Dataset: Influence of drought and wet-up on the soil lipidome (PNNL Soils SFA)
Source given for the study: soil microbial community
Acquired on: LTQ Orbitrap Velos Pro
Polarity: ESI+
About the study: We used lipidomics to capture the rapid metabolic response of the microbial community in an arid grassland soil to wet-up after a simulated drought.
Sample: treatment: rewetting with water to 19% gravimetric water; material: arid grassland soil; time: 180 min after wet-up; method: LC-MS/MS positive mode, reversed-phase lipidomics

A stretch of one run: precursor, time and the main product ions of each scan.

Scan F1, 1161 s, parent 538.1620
(521.0887 100)
(505.1016 39)
(282.9724 12)
(280.9792 9)
(519.7653 5)
(281.9832 4)
(504.1929 3)

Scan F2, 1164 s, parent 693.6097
(693.6127 100)
(350.2682 17)
(352.2839 17)
(380.3152 10)
(366.2995 10)
(116.0702 10)
(184.0730 9)
(351.2715 6)
(353.2872 6)
(381.3182 4)

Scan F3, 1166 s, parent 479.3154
(461.4450 100)
(447.4021 55)
(443.5195 16)
(462.5442 11)
(460.3301 10)
(408.4471 6)
(465.3272 5)
(357.2906 5)
(423.2701 4)
(411.3014 4)

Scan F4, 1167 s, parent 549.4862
(549.4889 100)
(481.3096 90)
(531.4894 61)
(237.2151 20)
(239.1576 16)
(425.3278 13)
(341.2320 10)
(413.2147 9)
(299.1367 8)
(219.1909 8)

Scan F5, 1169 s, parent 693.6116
(693.6130 100)
(184.0731 20)
(350.2682 19)
(409.3419 5)
(380.3153 4)
(116.0703 4)
(185.0766 3)
(366.2997 3)
(352.2839 2)
(368.2792 1)

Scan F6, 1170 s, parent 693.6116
(350.2816 100)
(380.3542 30)
(184.0377 30)
(409.3702 25)
(366.3147 19)
(351.2802 12)
(352.3154 12)
(675.6996 12)
(538.5502 11)
(634.5958 8)

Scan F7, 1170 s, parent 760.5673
(498.4767 100)
(184.0303 61)
(480.4227 31)
(500.4531 26)
(742.7566 21)
(185.0443 18)
(496.4260 13)
(499.4129 11)
(482.4476 10)
(478.3716 8)

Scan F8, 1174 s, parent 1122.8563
(719.7023 100)
(751.7470 66)
(783.7435 57)
(687.7304 52)
(1104.8937 28)
(669.7304 28)
(637.6800 7)
(765.8053 7)
(1086.9288 6)
(1090.8625 5)

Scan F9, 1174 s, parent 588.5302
(570.5548 100)
(552.5492 30)
(534.5332 12)
(569.6021 9)
(475.4777 6)
(342.2636 3)
(283.1919 3)
(571.5490 3)
(378.3157 2)

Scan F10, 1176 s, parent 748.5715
(184.0730 100)
(185.0766 24)
(186.0773 10)
(706.6522 6)
(688.6423 2)

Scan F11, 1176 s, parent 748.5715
(184.0008 100)
(730.7077 57)
(706.7377 46)
(184.9698 29)
(593.5955 18)
(486.4235 16)
(498.4168 15)
(186.0155 11)
(729.7544 11)
(688.7175 10)

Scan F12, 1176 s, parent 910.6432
(892.7565 100)
(713.5800 54)
(387.2429 47)
(369.1563 23)
(893.6021 20)
(874.7629 19)
(875.6871 17)
(850.5726 15)
(695.6080 15)
(632.2951 14)

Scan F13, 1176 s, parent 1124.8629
(1106.8604 100)
(721.8471 88)
(753.7280 69)
(1088.9019 61)
(720.8710 46)
(784.8816 40)
(785.8351 38)
(688.7476 35)
(720.0539 29)
(689.8832 23)

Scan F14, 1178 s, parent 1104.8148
(1104.9163 100)
(1104.1727 35)

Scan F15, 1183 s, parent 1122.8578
(719.7086 100)
(1104.7439 83)
(751.7260 69)
(783.6937 57)
(687.7755 53)
(669.5882 28)
(558.3013 26)
(661.5223 23)
(559.3454 19)
(733.7778 18)

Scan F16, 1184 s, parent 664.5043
(136.0614 100)
(664.5039 69)
(137.0648 26)

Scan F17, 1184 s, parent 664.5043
(136.0222 100)
(646.6530 82)
(137.0423 38)
(608.2312 15)
(591.5247 13)
(509.5553 9)
(645.5911 8)
(628.5898 7)
(383.3773 5)
(282.3513 4)

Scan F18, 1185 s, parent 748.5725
(184.0729 100)
(185.0765 25)
(186.0772 10)
(498.3773 4)
(486.3781 2)

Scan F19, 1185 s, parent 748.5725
(184.0293 100)
(498.4123 39)
(185.0240 30)
(730.6920 23)
(486.3898 17)
(480.4531 11)
(186.0381 11)
(468.4477 10)
(586.6392 6)
(568.5834 6)

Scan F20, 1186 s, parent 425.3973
(369.3885 100)
(407.3610 31)
(333.3533 16)
(95.1170 13)
(109.0938 13)
(111.1477 12)
(123.1486 10)
(137.0987 9)
(125.0787 8)
(331.3484 4)

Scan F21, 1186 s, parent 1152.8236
(661.4052 100)
(643.4189 53)
(1134.9282 22)
(625.4827 6)
(592.3885 6)
(969.7702 2)

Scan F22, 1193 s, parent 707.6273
(366.2965 100)
(425.3752 21)
(367.2992 15)
(184.0214 9)
(689.7089 6)
(384.2984 6)
(648.6270 5)
(426.4017 4)
(378.3088 3)
(566.5567 3)

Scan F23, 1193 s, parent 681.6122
(681.6169 100)
(338.2302 30)
(663.6419 8)
(397.3427 6)
(339.3246 4)
(366.2932 2)
(356.2757 2)
(662.6297 2)
(380.2772 2)
(645.6705 1)

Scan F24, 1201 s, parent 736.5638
(500.4283 100)
(556.5316 93)
(472.3938 80)
(538.5161 58)
(454.3865 37)
(574.5438 35)
(368.3812 35)
(482.3871 33)
(369.3897 23)
(501.4427 21)

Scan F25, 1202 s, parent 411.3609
(393.3766 100)
(275.2881 37)
(157.0424 14)
(163.1469 9)
(253.2727 8)
(313.3251 7)
(149.1549 7)
(299.2228 5)
(257.3224 5)
(327.3733 5)

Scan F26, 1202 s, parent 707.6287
(366.3118 100)
(425.3777 21)
(377.2875 20)
(689.6800 19)
(166.0111 16)
(367.2847 16)
(378.2961 10)
(395.3075 10)
(406.3555 10)
(566.6613 8)

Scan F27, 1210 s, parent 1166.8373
(661.4012 100)
(643.3914 58)
(1148.8372 21)
(625.3632 8)
(675.4558 8)
(592.4409 5)
(1001.7952 4)
(657.4196 3)

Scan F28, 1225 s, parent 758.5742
(206.0024 100)
(740.6686 14)
(184.0387 10)
(589.5850 8)
(530.3818 7)
(739.8137 6)
(456.2767 6)
(169.9710 5)
(535.5325 5)
(187.9815 4)

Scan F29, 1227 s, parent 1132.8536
(627.4020 100)
(609.4039 45)
(1114.8817 20)
(591.3651 5)
(558.3411 5)
(1001.7345 4)
(478.3624 2)
(645.4406 2)
(983.8073 2)

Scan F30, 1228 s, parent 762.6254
(500.4522 100)
(498.4717 72)
(482.4609 34)
(480.4397 34)
(744.7209 13)
(184.0391 11)
(720.7654 9)
(501.4199 9)
(743.7341 7)
(499.5117 6)

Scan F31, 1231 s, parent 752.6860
(735.7357 100)
(717.7260 30)
(425.4302 16)
(735.0984 15)
(495.4552 8)
(734.1395 2)

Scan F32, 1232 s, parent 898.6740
(336.1046 100)
(354.1369 44)
(880.7269 19)
(232.0253 6)
(720.7200 2)

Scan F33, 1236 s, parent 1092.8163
(1092.8154 100)
(1091.8185 12)
(1093.2352 1)
(1092.3944 1)
(1092.2946 1)

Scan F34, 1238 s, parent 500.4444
(482.3923 100)
(455.4169 27)
(483.4568 11)
(191.1587 9)
(464.4182 9)
(447.4648 7)
(163.0744 7)
(465.4748 6)
(231.2296 6)
(149.0783 5)

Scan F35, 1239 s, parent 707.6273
(366.2970 100)
(425.4052 23)
(689.6630 13)
(552.5695 10)
(184.0045 8)
(367.2824 7)
(352.3067 7)
(384.3108 5)
(648.6144 5)
(688.6738 4)

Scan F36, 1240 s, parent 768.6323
(768.6357 100)
(500.3937 44)
(184.0730 21)
(504.3888 11)
(736.6070 7)
(482.3832 5)
(236.1488 5)
(454.3518 4)
(501.3966 3)
(487.3735 3)

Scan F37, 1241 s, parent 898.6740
(336.1509 100)
(354.1759 48)
(880.7277 24)
(607.4487 8)
(232.0704 6)
(881.7112 3)
(862.6959 2)
(720.7037 2)

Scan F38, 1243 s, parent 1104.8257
(1104.8271 100)
(101.0593 1)
(129.0543 1)

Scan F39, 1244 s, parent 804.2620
(755.1820 100)
(236.9823 19)
(786.6290 7)
(785.7535 5)
(753.8078 3)
(533.2488 3)
(311.0701 2)

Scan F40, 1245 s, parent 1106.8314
(1106.8322 100)
(1105.8342 18)
(1107.2375 1)
(1106.2324 1)
(1106.3455 1)
(1106.4493 1)
(1106.1276 1)

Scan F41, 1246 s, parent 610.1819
(355.0695 100)
(221.0842 34)
(281.0507 24)
(266.9989 17)
(400.9843 16)
(285.0092 14)
(149.0447 11)
(415.0361 11)
(299.0614 9)
(147.0655 8)

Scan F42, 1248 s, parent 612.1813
(357.0670 100)
(355.0692 63)
(221.0839 37)
(356.0699 35)
(281.0504 20)
(402.9816 19)
(283.0475 17)
(266.9984 16)
(223.0805 16)
(149.0446 15)

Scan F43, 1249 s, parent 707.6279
(366.3078 100)
(425.3934 21)
(367.2866 16)
(689.6394 11)
(552.5566 9)
(184.0221 7)
(566.5940 7)
(338.2728 5)
(384.4026 4)
(648.6327 4)

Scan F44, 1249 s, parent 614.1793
(357.0671 100)
(359.0650 58)
(358.0673 44)
(223.0806 26)
(221.0841 25)
(356.0702 23)
(283.0478 22)
(355.0695 19)
(268.9958 16)
(404.9794 14)

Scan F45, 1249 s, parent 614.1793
(357.0811 100)
(359.0346 70)
(358.0584 50)
(356.1117 27)
(355.0706 18)
(581.0640 15)
(596.9833 8)
(373.0738 6)
(283.0244 6)
(375.0639 4)

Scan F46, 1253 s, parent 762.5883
(184.0278 100)
(185.0310 23)
(498.4172 8)
(186.0259 8)
(500.5406 8)
(744.7024 5)
(482.4408 3)
(480.4185 3)

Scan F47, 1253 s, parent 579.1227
(560.5336 100)
(561.5493 41)
(357.0977 35)
(221.0029 25)
(355.0706 20)
(416.9846 20)
(491.0203 19)
(223.1164 18)
(282.9565 15)
(281.0492 12)

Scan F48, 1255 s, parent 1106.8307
(1106.9548 100)
(1106.0291 22)

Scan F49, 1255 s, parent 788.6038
(183.9911 100)
(184.9615 26)
(185.9802 10)
(770.8848 6)

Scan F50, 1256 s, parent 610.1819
(355.0693 100)
(221.0840 34)
(281.0505 23)
(266.9986 18)
(400.9839 15)
(285.0090 14)
(415.0358 10)
(149.0446 10)
(299.0611 9)
(147.0654 8)

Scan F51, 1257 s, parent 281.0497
(263.1578 100)
(264.2383 58)
(245.2810 25)
(225.2245 25)
(145.0696 17)
(141.0563 13)
(137.1056 12)
(155.1875 12)
(150.1508 12)
(107.0711 12)

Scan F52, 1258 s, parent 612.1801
(357.0670 100)
(355.0693 60)
(221.0840 38)
(356.0699 38)
(281.0504 19)
(402.9818 19)
(223.0804 16)
(283.0477 16)
(266.9988 15)
(149.0444 14)

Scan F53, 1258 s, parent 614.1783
(357.0670 100)
(359.0648 63)
(358.0670 46)
(223.0804 30)
(221.0837 29)
(356.0700 27)
(283.0479 23)
(355.0688 21)
(268.9958 15)
(404.9803 14)

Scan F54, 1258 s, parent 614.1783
(357.0267 100)
(359.0141 69)
(358.0938 48)
(356.0453 29)
(355.0757 21)
(581.0784 13)
(597.0952 9)
(283.0906 7)
(373.1562 5)
(223.0738 5)

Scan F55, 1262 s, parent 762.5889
(183.9923 100)
(185.0096 22)
(186.0199 7)
(744.7620 5)
(502.4438 5)
(500.4713 3)
(478.4608 3)
(498.5280 2)

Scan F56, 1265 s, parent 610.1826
(355.0692 100)
(221.0840 33)
(281.0504 23)
(266.9984 16)
(400.9838 14)
(285.0089 14)
(149.0445 10)
(415.0355 10)
(299.0609 9)
(147.0653 8)

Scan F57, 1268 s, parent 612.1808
(357.0666 100)
(355.0690 66)
(356.0698 38)
(221.0836 37)
(281.0501 19)
(266.9981 19)
(402.9817 17)
(283.0475 17)
(149.0445 17)
(223.0803 15)

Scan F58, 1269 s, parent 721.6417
(380.3665 100)
(184.0381 23)
(439.4539 21)
(352.3519 8)
(381.3445 7)
(398.3713 7)
(703.7153 6)
(566.6238 5)
(662.7122 4)
(366.3642 4)

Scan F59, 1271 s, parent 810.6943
(810.6946 100)
(184.0730 13)

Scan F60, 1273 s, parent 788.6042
(183.9928 100)
(184.9799 30)
(770.8765 9)
(185.9783 8)
(564.4861 5)
(663.7112 4)
